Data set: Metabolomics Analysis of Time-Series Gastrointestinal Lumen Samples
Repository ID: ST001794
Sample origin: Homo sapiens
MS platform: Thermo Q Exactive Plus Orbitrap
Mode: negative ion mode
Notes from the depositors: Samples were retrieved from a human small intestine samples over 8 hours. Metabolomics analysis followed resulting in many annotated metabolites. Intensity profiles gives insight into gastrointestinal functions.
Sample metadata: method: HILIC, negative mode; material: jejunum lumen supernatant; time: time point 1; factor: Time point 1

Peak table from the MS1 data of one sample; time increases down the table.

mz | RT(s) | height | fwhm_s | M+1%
250.1434 | 60 | 1.4e5 | 2 | 16
188.9846 | 60 | 4.3e5 | 2 | 7
65.0128 | 60 | 3.7e5 | 2 | -
163.0244 | 60 | 2.1e5 | 2 | 7
473.2803 | 60 | 6.9e4 | 2 | 37
313.0769 | 61 | 3.8e5 | 2 | -
116.9191 | 61 | 1.7e5 | 6 | -
119.9451 | 61 | 8.1e4 | 2 | -
314.0763 | 61 | 7.2e4 | 2 | -
87.0070 | 61 | 7.1e4 | 4 | -
315.0732 | 61 | 5.1e4 | 2 | -
116.0236 | 62 | 2.9e5 | 2 | 8
96.9583 | 62 | 1.7e5 | 6 | -
130.0392 | 62 | 1.8e5 | 2 | 8
118.0392 | 62 | 6.7e4 | 2 | -
142.0392 | 62 | 6.4e4 | 2 | -
132.8660 | 62 | 5.1e5 | 2 | -
397.3301 | 62 | 6.6e4 | 2 | -
153.0137 | 62 | 5.9e4 | 3 | -
144.0549 | 62 | 5.2e4 | 2 | -
223.0267 | 63 | 5.4e5 | 2 | -
91.0284 | 63 | 3.5e5 | 2 | 8
240.0568 | 63 | 3.1e5 | 2 | 8
241.0550 | 63 | 2.6e5 | 2 | -
242.1746 | 63 | 1.4e5 | 2 | 14
383.1875 | 63 | 1.3e5 | 2 | -
283.2627 | 63 | 9.7e4 | 2 | 18
285.0637 | 63 | 9.7e4 | 2 | -
164.0447 | 63 | 9.5e4 | 2 | -
402.1613 | 63 | 9.5e4 | 2 | 31
138.9857 | 63 | 9.1e4 | 3 | -
444.1035 | 63 | 8.9e4 | 2 | 20
224.0257 | 63 | 7.0e4 | 2 | -
225.0236 | 63 | 6.1e4 | 2 | -
421.2245 | 63 | 3.7e5 | 2 | 20
98.9374 | 63 | 1.5e5 | 6 | -
133.0124 | 63 | 8.6e4 | 4 | -
75.0070 | 63 | 7.9e4 | 5 | -
152.0173 | 63 | 5.6e4 | 3 | -
121.0389 | 63 | 2.2e5 | 2 | 8
355.1564 | 63 | 1.6e5 | 2 | 24
165.0175 | 63 | 1.6e5 | 4 | -
339.1980 | 63 | 6.9e4 | 2 | 23
255.2315 | 63 | 6.0e4 | 2 | -
134.8928 | 64 | 2.6e5 | 4 | -
374.1302 | 64 | 1.1e5 | 2 | 25
136.8899 | 64 | 9.4e4 | 4 | -
321.2088 | 64 | 3.4e5 | 2 | 18
66.0081 | 64 | 1.2e5 | 1 | -
101.9320 | 65 | 3.9e5 | 13 | -
107.0233 | 65 | 2.8e5 | 3 | 6
134.8931 | 65 | 1.5e5 | 2 | -
135.9691 | 65 | 1.3e5 | 1 | -
297.2419 | 65 | 5.9e4 | 2 | -
351.2192 | 65 | 5.0e5 | 2 | 19
337.2037 | 66 | 4.5e5 | 2 | 19
75.0070 | 66 | 7.9e4 | 4 | -
172.9896 | 66 | 5.7e4 | 2 | -
89.0227 | 66 | 4.3e5 | 21 | -
211.0959 | 66 | 2.6e5 | 2 | 11
116.9190 | 66 | 1.9e5 | 3 | -
239.0909 | 66 | 9.0e4 | 2 | -
134.0341 | 66 | 6.6e4 | 3 | -
323.1880 | 67 | 1.4e5 | 2 | 16
109.0389 | 67 | 2.3e5 | 2 | 5
309.1725 | 68 | 5.2e5 | 2 | 13
395.2451 | 68 | 2.9e5 | 2 | 21
92.0236 | 68 | 1.0e5 | 4 | -
136.0498 | 68 | 9.5e4 | 3 | -
323.1047 | 68 | 9.4e4 | 2 | -
138.0178 | 68 | 2.4e5 | 3 | 6
95.0233 | 68 | 1.2e5 | 1 | -
122.0341 | 68 | 1.0e5 | 1 | -
106.0392 | 68 | 7.7e4 | 1 | -
333.1337 | 68 | 5.2e4 | 2 | -
155.8723 | 69 | 4.9e5 | 1 | -
199.8795 | 69 | 5.3e5 | 1 | -
157.8991 | 69 | 3.8e5 | 2 | -
381.2296 | 69 | 2.4e5 | 2 | 20
186.9019 | 69 | 2.3e5 | 2 | -
142.9120 | 69 | 2.1e5 | 2 | -
183.8466 | 69 | 1.8e5 | 3 | -
206.8529 | 69 | 1.7e5 | 1 | -
278.8269 | 69 | 1.6e5 | 2 | -
176.8731 | 69 | 1.4e5 | 2 | -
301.8331 | 69 | 1.2e5 | 1 | -
241.8220 | 69 | 1.1e5 | 1 | -
185.8433 | 69 | 1.1e5 | 3 | -
218.8156 | 69 | 1.0e5 | 2 | -
280.8238 | 69 | 1.0e5 | 2 | -
220.8126 | 69 | 9.7e4 | 2 | -
243.8189 | 69 | 8.7e4 | 1 | -
244.9077 | 69 | 7.6e4 | 2 | -
159.8677 | 69 | 7.2e4 | 3 | -
200.8794 | 69 | 6.8e4 | 1 | -
119.0233 | 69 | 5.9e4 | 2 | -
182.8728 | 69 | 5.9e4 | 2 | -
115.9324 | 69 | 5.4e4 | 2 | -
303.8297 | 69 | 5.3e4 | 1 | -
155.8723 | 69 | 5.3e5 | 1 | -
